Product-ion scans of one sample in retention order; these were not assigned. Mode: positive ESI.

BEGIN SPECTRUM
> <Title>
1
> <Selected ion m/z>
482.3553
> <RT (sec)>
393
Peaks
104.1079  10000
341.3074  7577
480.3423  7577
184.0725  6537
464.3073  4193
342.3046  3922
283.1729  2077
339.2857  2039
166.0623  1923
340.2912  1577
104.0871  1346
277.1105  1307
185.1120  1231
370.2971  1231
370.9697  1193
391.8363  1193
434.3765  1193
313.2805  1154
462.3041  1115
464.0745  1115
105.1108  1077
185.0761  1077
END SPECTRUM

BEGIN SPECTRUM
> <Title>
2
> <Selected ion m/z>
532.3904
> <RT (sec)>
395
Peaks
532.3889  10000
529.3453  4049
164.0080  3412
473.2558  2938
142.0265  2777
288.9135  2619
335.3051  2619
505.2874  2539
208.9175  2381
473.7631  2302
355.9115  2223
229.1560  2063
337.2754  2063
456.6691  1984
144.0925  1905
355.2515  1905
133.9798  1825
249.0791  1825
289.0825  1825
528.7845  1825
515.3725  1667
163.9744  1587
END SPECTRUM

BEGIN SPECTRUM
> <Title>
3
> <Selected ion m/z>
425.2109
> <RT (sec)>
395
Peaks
85.0305  10000
361.3573  5132
359.1033  5000
367.2788  5000
288.9189  4473
357.2055  4343
144.1064  3948
374.6736  3684
419.2060  3552
146.9594  3420
140.0678  3289
247.2444  3289
423.2099  3289
99.0714  3157
175.1543  3157
423.3459  3027
198.9624  2896
273.1869  2896
280.9665  2896
360.3196  2896
368.9345  2896
416.1320  2896
END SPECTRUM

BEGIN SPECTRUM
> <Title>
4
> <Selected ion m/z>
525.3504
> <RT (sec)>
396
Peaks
525.3480  10000
184.0701  4900
341.3078  4636
142.0263  4106
233.1759  1357
88.0434  1259
342.3106  1159
469.2802  1159
109.0985  1093
458.7656  1060
523.3574  1060
230.2005  994
177.1118  960
275.2409  960
507.2424  960
207.1195  927
222.9899  927
247.2295  927
421.2755  927
97.1034  894
204.0803  861
313.2829  861
END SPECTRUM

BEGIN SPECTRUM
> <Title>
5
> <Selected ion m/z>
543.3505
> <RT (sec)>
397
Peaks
543.3477  10000
540.6833  1148
334.1348  1027
243.1387  967
370.0752  967
132.9859  906
92.0661  846
158.9771  846
540.4379  846
216.9118  815
227.0552  815
229.1969  815
336.9217  815
135.0196  725
473.9857  725
142.0246  695
186.0197  695
525.7990  695
304.9158  665
375.7601  634
485.2678  634
541.3847  634
END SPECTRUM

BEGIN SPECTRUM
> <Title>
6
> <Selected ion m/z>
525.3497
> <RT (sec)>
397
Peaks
525.3542  10000
341.3011  5000
142.0256  3064
523.3600  1475
421.2610  1221
522.3647  1221
88.0407  1014
383.3569  922
485.2725  853
357.9655  829
118.0936  784
339.2903  784
362.2628  784
505.7428  784
195.1461  760
100.9458  737
184.0697  714
128.9685  692
497.2236  692
143.0353  668
487.6868  668
120.0801  645
END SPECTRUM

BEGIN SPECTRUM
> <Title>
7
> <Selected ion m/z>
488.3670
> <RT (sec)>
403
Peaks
488.3633  10000
313.2694  1262
393.1722  985
206.1302  923
438.2915  923
277.1902  893
199.1296  862
320.1098  862
85.1052  800
347.1430  800
486.3491  769
455.0930  739
167.0247  677
468.3227  677
479.2095  677
367.9800  646
424.9409  646
470.3022  646
140.9843  616
485.3158  616
337.2133  585
451.1872  585
END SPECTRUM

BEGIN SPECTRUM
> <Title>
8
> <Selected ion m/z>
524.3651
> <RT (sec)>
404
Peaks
184.0703  10000
524.3688  5728
142.0247  4780
341.2990  3745
383.3651  2335
421.2755  1476
342.3117  1256
185.0763  1212
383.3339  1190
522.3480  1123
508.2981  1013
124.9954  947
339.2797  947
88.0377  925
499.2956  793
123.1159  771
393.2305  771
506.2881  749
106.0516  705
314.0473  705
508.2628  705
372.2822  683
END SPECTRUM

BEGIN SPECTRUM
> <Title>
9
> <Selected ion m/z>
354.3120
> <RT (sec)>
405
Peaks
263.2387  10000
331.3055  5278
245.2194  3982
148.0781  3611
263.8995  3518
179.1559  3057
332.2935  2871
337.2703  2871
197.0578  2593
313.1403  2593
338.2749  2593
127.1133  2222
211.1131  2130
341.1768  2037
286.1443  1945
216.9699  1573
247.2358  1573
264.2480  1573
303.1754  1573
307.8951  1482
END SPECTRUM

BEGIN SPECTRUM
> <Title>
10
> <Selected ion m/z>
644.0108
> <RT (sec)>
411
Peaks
644.0109  10000
396.9301  884
505.2894  754
274.0936  711
478.7664  646
503.4570  646
513.0549  625
287.9896  603
165.0892  582
378.3061  560
262.9837  517
476.2459  496
578.2714  496
103.0394  474
236.9043  474
432.2038  474
466.3739  474
472.3336  474
202.9739  453
211.0340  453
463.2230  453
198.0927  431
END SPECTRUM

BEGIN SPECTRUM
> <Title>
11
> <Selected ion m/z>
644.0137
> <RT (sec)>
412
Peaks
644.0105  10000
299.1857  1175
312.9619  964
226.2266  903
373.2819  873
374.9331  873
266.9835  844
581.9745  813
86.0993  783
198.0690  753
370.3642  753
528.8865  723
536.7029  663
238.0142  632
418.2912  632
211.1471  602
219.9841  602
272.8813  602
274.0620  602
493.8239  572
584.2108  572
623.3340  572
END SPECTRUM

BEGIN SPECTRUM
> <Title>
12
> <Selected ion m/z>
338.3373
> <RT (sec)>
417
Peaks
338.3384  10000
329.1973  4375
317.0026  4251
209.1813  4125
303.3042  4002
311.1674  4002
240.1934  3752
125.1296  3626
140.0745  3250
215.9891  3250
131.0037  3127
217.0866  3127
312.2056  3127
210.9200  3001
212.2000  3001
95.0916  2876
276.1673  2751
313.1801  2751
253.0412  2626
329.1282  2626
334.0577  2375
194.1023  2250
END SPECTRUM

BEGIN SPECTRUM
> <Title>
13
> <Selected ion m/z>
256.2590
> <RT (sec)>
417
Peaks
256.2603  10000
163.1463  1558
137.1394  1311
219.2033  1284
135.1111  1120
139.1108  1066
167.1496  1038
154.1696  901
187.0015  874
88.0751  792
83.0864  765
237.2176  738
125.1313  710
90.0616  683
97.1010  683
250.9273  629
168.9382  601
214.2083  574
241.0513  574
84.0886  519
150.9714  464
END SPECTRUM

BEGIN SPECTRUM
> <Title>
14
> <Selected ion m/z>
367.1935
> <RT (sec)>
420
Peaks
367.1923  10000
139.0382  1121
214.0784  1061
163.1471  909
105.0342  879
216.0695  848
169.0539  818
227.1066  788
261.0762  788
119.0199  728
121.1015  728
365.3445  728
160.0472  697
237.0748  697
289.1132  667
215.0377  637
229.1915  637
255.2103  637
277.1193  637
365.1203  637
243.2055  606
85.0295  576
END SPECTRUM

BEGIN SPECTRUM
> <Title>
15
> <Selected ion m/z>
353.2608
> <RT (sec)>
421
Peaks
353.2641  10000
331.2969  1473
330.7540  597
338.2173  597
103.0580  419
338.3438  406
109.0990  381
351.2622  381
309.2161  368
82.9351  356
317.1699  331
349.3093  331
90.0561  305
106.9644  305
283.8820  292
310.9539  292
313.2468  292
80.9581  280
322.9786  280
257.1262  267
347.3549  267
350.8845  267
END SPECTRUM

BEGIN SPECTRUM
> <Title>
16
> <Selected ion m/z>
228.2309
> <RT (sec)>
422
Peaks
228.2294  10000
90.9819  864
118.9636  807
219.0114  807
149.1376  778
130.8854  663
196.2016  634
148.0874  605
195.1263  576
END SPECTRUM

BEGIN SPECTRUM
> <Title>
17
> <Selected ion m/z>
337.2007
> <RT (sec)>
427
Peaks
167.0189  10000
191.0437  7606
318.1699  7172
193.0095  6955
227.0544  6955
217.0361  6738
195.0652  6303
325.8766  6086
229.0334  5869
141.1271  5652
165.9648  5652
243.0485  5652
308.8961  5434
161.0183  5217
219.0551  5217
220.0712  5000
320.1836  4348
201.0030  4131
275.1559  4131
199.0257  3912
207.0436  3912
335.3477  3912
END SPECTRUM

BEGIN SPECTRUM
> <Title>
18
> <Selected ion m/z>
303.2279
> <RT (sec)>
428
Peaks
303.2289  10000
198.0933  581
93.0658  498
130.9395  498
189.1139  449
85.1035  415
151.1412  415
121.0607  399
243.2298  382
301.2139  382
89.0634  366
300.1743  366
299.1615  349
284.2664  332
147.1140  316
162.0655  316
184.0745  299
80.9518  282
158.1046  266
285.2476  266
END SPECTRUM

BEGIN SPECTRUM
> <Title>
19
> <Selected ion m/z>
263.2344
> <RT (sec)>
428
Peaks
263.2349  10000
245.2225  3176
108.0927  2075
81.0713  1604
109.1003  1541
177.0925  1353
121.8422  975
245.2566  944
163.1459  849
164.1532  818
149.1308  723
96.0872  660
161.1354  629
181.1918  598
179.1762  566
217.1953  566
219.2106  566
129.0672  503
END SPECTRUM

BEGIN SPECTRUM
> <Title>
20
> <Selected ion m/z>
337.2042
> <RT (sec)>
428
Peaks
337.1996  10000
335.1667  7379
225.0431  5171
174.9842  3311
310.8546  2620
144.9928  2068
196.9865  2068
189.0100  2000
187.9976  1862
204.9913  1862
333.1552  1862
162.0081  1724
200.9873  1724
335.3539  1724
181.0035  1655
157.0064  1585
116.0550  1517
190.9981  1517
326.2523  1517
209.0110  1448
247.0382  1448
255.0538  1448
END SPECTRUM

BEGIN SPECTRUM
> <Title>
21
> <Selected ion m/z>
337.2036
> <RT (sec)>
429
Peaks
189.0039  10000
183.0322  6172
174.9925  5060
227.0505  4937
335.1657  4937
239.0611  4690
213.0381  4569
157.0101  4445
190.9999  4445
209.1935  4075
319.0425  4075
139.0515  3951
223.0467  3951
121.0961  3828
85.1032  3704
135.1201  3580
169.0113  3580
202.9992  3580
261.2210  3580
258.1302  3457
132.9958  3333
183.1206  3333
END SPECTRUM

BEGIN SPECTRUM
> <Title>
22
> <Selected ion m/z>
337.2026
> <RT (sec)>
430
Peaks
211.0018  10000
161.0151  8608
170.0162  7496
200.9662  6389
225.0344  6389
253.0622  6110
251.0756  5556
211.0633  5277
179.0118  4721
131.0021  4444
217.0564  4444
END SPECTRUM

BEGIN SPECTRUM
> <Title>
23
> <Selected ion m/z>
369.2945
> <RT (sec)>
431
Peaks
369.2979  10000
367.3120  928
103.0859  869
359.2678  839
278.8534  808
321.9280  808
308.9929  778
367.2590  748
219.2151  718
311.2722  718
272.1152  659
221.8166  629
226.0866  569
323.0811  569
82.9482  539
122.0697  539
161.1141  509
229.9184  509
312.1908  509
340.1281  509
190.9648  479
329.9510  479
END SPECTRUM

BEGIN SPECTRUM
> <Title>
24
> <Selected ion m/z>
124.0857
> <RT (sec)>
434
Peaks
124.0880  10000
113.9629  481
101.9512  394
END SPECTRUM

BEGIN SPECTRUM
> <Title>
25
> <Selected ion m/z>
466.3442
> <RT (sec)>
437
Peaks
294.3158  10000
155.0063  3243
295.3165  2696
198.0491  2048
312.3269  1946
392.2857  1911
220.8716  1229
425.3064  1195
125.0083  1092
401.7361  1024
140.0706  990
313.3368  990
451.3244  990
283.9409  888
451.1776  888
123.1172  853
200.1504  819
242.0138  785
165.0939  717
423.2865  717
462.5005  717
98.9831  683
END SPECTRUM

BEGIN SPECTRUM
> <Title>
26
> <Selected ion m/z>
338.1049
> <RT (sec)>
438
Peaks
322.2942  10000
105.0485  8781
326.7477  8294
93.0322  8050
129.0687  7806
198.8651  7075
248.9670  6831
194.9257  6587
173.0681  6100
130.0662  5612
319.2995  5612
323.1822  5366
270.8307  4634
305.2326  4634
321.2173  4634
235.0318  4391
307.1777  4391
END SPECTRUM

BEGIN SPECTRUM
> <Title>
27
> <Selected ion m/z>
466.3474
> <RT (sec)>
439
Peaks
294.3150  10000
142.0269  3767
155.0065  3249
295.3225  2425
159.0883  1991
448.3280  1559
399.2766  1473
99.1182  1386
205.0863  1299
97.1050  1256
239.1485  1213
89.0620  1170
230.1984  1170
294.0777  1170
431.2217  1170
313.2601  1126
448.2922  1126
134.1005  1083
159.1134  1083
312.3287  1083
464.2682  1083
464.3478  1083
END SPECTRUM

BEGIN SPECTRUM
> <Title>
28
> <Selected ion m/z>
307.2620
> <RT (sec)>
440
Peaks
307.2604  10000
289.2546  2142
110.1075  1948
119.0854  1721
223.1682  1688
207.1750  1591
80.9483  1559
285.0068  1364
173.1293  1299
81.0709  1266
95.0863  1201
152.1472  1201
135.1144  1104
238.1850  1104
145.0944  1071
194.1590  909
107.9669  876
174.9981  876
151.1461  844
105.0720  812
191.1453  746
251.1646  746
END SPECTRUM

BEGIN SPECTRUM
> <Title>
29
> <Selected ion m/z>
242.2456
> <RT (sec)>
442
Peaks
242.2422  10000
187.0454  1017
END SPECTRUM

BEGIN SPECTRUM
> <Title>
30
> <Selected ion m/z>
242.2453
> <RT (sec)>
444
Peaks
242.2457  10000
139.1302  1061
224.2293  740
238.9969  579
214.1568  547
98.0983  515
END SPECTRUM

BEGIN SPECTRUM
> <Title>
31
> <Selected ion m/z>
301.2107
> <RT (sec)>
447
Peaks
301.2099  10000
258.2498  2174
259.2558  850
85.0999  446
276.2563  446
81.0711  338
240.2412  338
185.1561  317
103.0435  238
242.2559  230
275.2628  230
181.1540  216
299.3111  209
150.1343  173
168.1431  173
203.8673  173
299.3674  173
133.0264  166
258.1884  166
285.1424  166
138.1269  158
261.8652  158
END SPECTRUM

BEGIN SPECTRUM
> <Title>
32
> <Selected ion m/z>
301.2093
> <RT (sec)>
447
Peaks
301.2095  10000
258.2495  2505
276.2591  751
257.2445  714
103.0755  528
86.1056  349
135.1218  253
240.2373  253
275.2509  245
268.7324  238
99.0978  193
167.1415  193
216.8823  193
221.1746  193
84.0919  186
126.0953  178
135.1019  171
96.0875  156
97.1034  156
258.2062  156
112.0755  149
181.0420  149
END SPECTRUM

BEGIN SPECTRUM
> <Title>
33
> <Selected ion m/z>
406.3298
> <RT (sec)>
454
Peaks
406.3277  10000
404.2772  1164
345.2952  985
264.2715  955
357.2349  955
195.1190  895
156.0681  836
341.9299  836
279.0917  776
339.2479  776
125.0010  717
286.0603  717
338.2030  717
361.3297  717
80.9464  687
337.0943  687
362.3336  627
137.0643  597
339.1684  597
340.2377  597
184.0659  478
END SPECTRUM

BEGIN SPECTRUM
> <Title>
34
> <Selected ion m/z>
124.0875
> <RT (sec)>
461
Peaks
124.0855  10000
116.9722  1455
END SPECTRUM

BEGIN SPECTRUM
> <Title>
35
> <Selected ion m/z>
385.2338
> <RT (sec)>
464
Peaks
385.2339  10000
170.1599  1053
383.2758  914
338.3470  886
221.9032  859
84.0856  776
339.3357  776
365.2838  748
125.1336  720
97.0630  665
148.1135  637
367.3183  637
339.3601  609
340.3420  609
383.0139  609
149.1320  582
365.2107  582
315.2180  554
296.3284  499
80.9333  471
141.9854  471
369.3212  471
END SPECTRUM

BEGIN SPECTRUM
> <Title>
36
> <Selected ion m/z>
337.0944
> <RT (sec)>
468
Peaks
319.3141  10000
263.1692  7199
97.0650  6397
137.1342  6397
219.1193  5798
165.1620  5397
153.1239  5199
97.1027  5000
208.1698  5000
232.1557  5000
184.2090  4798
195.0178  4798
111.1157  4599
151.1091  4599
224.1932  4599
308.9019  4599
301.2915  4401
263.1949  4199
119.0808  4000
219.0195  4000
327.9062  3798
END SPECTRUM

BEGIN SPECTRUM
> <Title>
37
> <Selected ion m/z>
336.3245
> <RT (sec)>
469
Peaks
336.3209  10000
207.2163  3694
319.2961  3694
122.1095  3333
133.1001  3154
126.0921  2793
334.2128  2793
110.0966  2703
114.0915  2703
208.8983  2703
309.0129  2612
95.0864  2522
107.0617  2522
123.1169  2522
184.1693  2522
98.9741  2343
109.1053  2343
137.1327  2343
219.2133  2343
254.2478  2343
320.3080  2343
170.1576  2162
END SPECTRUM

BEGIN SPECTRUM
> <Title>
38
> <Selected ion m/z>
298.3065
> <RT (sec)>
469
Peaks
298.3082  10000
184.8896  1091
210.9171  788
231.0466  757
256.2574  697
233.9075  667
170.1549  576
231.0066  576
256.0926  576
END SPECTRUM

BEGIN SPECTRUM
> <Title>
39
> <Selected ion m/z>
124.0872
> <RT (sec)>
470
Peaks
124.0872  10000
83.0615  287
END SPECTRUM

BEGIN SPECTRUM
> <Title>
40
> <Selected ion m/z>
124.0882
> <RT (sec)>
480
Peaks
124.0865  10000
97.0775  443
107.0601  426
116.9688  358
113.9711  341
END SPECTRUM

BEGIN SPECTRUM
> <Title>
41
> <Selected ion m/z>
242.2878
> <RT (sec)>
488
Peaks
185.0992  10000
174.0987  5788
231.8936  5000
116.9679  4473
END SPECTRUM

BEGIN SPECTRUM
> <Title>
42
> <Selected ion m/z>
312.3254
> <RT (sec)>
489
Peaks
312.3225  10000
83.0906  991
110.0627  898
167.1401  806
265.2530  806
184.8836  737
184.2070  599
223.2054  530
85.1013  461
293.2081  461
147.1085  438
177.0334  438
295.2069  369
END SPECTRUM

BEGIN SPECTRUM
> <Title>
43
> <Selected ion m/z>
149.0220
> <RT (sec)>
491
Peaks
149.0228  10000
121.0231  1487
105.0379  1205
117.0562  667
END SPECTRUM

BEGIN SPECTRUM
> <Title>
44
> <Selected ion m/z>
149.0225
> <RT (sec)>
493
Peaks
149.0224  10000
121.0259  1661
END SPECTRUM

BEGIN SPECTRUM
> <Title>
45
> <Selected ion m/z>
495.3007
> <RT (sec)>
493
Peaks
495.3000  10000
184.0712  668
448.8800  390
171.9978  348
353.1001  348
492.8349  348
153.1270  334
479.8487  334
149.1307  320
306.1209  320
339.2917  320
173.0226  279
282.2767  265
184.8693  251
252.7146  237
478.3244  237
177.1640  223
277.1254  223
END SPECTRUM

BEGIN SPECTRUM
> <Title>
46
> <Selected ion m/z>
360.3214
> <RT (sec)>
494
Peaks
360.3195  10000
226.9498  806
162.9062  693
80.9494  671
203.9809  649
171.0726  626
140.0692  604
82.9420  559
102.0669  537
80.0516  447
337.8070  447
226.8771  403
END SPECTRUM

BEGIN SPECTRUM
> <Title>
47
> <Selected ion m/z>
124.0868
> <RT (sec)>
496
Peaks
124.0863  10000
116.9708  247
END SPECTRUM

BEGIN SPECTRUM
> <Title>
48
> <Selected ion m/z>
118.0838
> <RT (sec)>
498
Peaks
118.0844  10000
94.9462  705
115.9595  519
107.0172  501
76.9337  390
END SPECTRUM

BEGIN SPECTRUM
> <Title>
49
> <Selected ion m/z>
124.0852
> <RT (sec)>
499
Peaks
124.0866  10000
83.0635  557
110.1044  212
115.9647  195
119.9608  186
END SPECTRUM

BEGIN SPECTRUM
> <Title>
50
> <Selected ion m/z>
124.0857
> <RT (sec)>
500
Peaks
124.0870  10000
83.0576  235
116.9706  201
END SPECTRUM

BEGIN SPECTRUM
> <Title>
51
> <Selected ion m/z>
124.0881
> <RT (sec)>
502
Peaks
124.0870  10000
115.9623  154
116.9644  135
83.0611  115
84.0574  91
END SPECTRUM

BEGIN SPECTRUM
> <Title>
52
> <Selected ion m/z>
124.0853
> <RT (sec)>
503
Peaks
124.0861  10000
116.9711  245
107.0617  117
84.0477  113
115.9622  82
END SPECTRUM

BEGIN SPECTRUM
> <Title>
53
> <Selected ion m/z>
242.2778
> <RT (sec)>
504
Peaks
184.8835  10000
225.9041  4285
139.0527  3898
150.0886  2597
157.1408  2597
206.8791  2338
END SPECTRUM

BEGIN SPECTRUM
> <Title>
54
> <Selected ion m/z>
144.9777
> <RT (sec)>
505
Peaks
121.9667  10000
131.9601  2070
128.9641  629
123.9677  536
122.9687  444
135.9686  333
END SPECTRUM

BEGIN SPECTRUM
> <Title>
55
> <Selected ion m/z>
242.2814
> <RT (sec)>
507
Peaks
242.2817  10000
99.1202  736
123.0975  736
85.1037  635
185.8789  584
200.0944  533
184.8924  406
END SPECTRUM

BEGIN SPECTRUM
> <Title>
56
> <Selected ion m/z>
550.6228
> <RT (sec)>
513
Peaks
550.6304  10000
298.3425  1238
350.2370  657
277.2132  612
548.4994  535
81.0749  520
384.7378  504
547.2712  489
282.9539  413
294.1468  413
451.3563  413
502.4975  413
298.2764  398
142.9375  382
236.1569  352
431.2518  352
507.2694  352
221.0622  336
476.3128  336
527.1588  336
546.0577  336
546.5175  321
END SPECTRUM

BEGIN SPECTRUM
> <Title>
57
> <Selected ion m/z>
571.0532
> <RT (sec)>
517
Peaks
571.0549  10000
312.3152  2927
568.4080  2652
184.8899  2431
568.5397  2431
301.2839  2099
220.1764  1989
265.2662  1934
344.7932  1823
467.8011  1823
361.2570  1603
569.0218  1603
140.0572  1546
185.8833  1546
186.1219  1546
569.4239  1546
233.1140  1492
437.9817  1492
226.9411  1437
307.1510  1437
401.3002  1437
265.2492  1381
END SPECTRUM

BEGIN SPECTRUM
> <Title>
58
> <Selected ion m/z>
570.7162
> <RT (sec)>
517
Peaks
570.7147  10000
186.1208  1200
353.8000  1200
300.2864  1067
568.5614  1067
326.2676  889
538.9304  845
231.2117  756
567.8595  756
196.1223  733
247.8336  733
226.9419  711
96.9253  689
168.0365  622
312.0861  622
388.8329  622
234.9724  600
279.2432  600
200.9420  533
242.8438  533
564.3598  533
567.3530  533
END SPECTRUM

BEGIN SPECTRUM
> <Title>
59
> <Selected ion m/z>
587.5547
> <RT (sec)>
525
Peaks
587.5524  10000
586.0321  1729
117.0890  1666
343.1709  1389
184.8805  1111
80.9489  1049
474.7521  1049
518.8608  1049
187.0800  957
331.2330  957
584.8884  833
298.9743  771
204.0806  741
226.9361  741
455.9185  741
465.2146  741
201.1558  710
251.0731  710
375.8931  679
584.7474  679
252.8739  648
254.9806  648
END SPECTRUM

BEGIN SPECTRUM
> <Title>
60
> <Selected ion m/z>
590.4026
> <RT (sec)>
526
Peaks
587.5498  10000
590.4039  9512
588.5503  4792
252.8790  1436
371.0663  974
184.8885  949
588.8884  900
113.8438  779
315.1481  779
311.2714  754
352.7973  730
173.0710  681
310.3009  681
178.1590  657
282.2725  608
420.7855  608
423.2743  608
456.8790  608
584.9979  608
215.1519  584
249.8616  584
300.1585  584
END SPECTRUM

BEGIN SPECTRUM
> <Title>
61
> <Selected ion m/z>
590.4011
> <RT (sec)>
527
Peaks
587.5516  10000
590.3962  7904
588.5485  4413
264.2643  1255
252.8780  1098
576.5605  1059
420.8045  981
90.9734  921
310.3095  804
576.5231  706
262.2595  667
282.3087  667
184.8915  647
588.4498  608
587.4309  588
215.1484  569
226.9454  569
137.1366  510
352.8013  510
389.2691  510
578.0126  510
205.2330  490
END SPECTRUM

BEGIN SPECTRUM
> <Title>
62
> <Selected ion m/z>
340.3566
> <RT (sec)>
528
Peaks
340.3550  10000
80.9494  927
162.0259  635
282.2816  635
337.7531  600
338.1049  549
181.0812  463
338.2896  378
263.2487  343
159.0327  326
285.8107  326
114.9884  292
END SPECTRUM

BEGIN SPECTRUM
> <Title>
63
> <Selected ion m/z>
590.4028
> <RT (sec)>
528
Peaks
590.4014  10000
587.5480  9819
588.5497  4272
264.2664  1104
184.8864  1026
252.8743  1000
284.8172  896
352.7870  805
186.0707  637
310.3123  598
175.1394  519
588.3770  519
200.9585  454
250.8625  442
132.0520  428
557.4412  416
138.0523  390
343.1629  390
487.3725  390
80.9397  377
587.4396  377
488.2849  364
END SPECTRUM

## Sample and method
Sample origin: Homo sapiens
MS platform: impact
Sample: method: C18 reverse phase, ESI positive, Maxis Impact HD; extract: ethanol-water (9:1); material: feces; time: day 2; clinical group: healthy
Data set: Malawi Legume Study
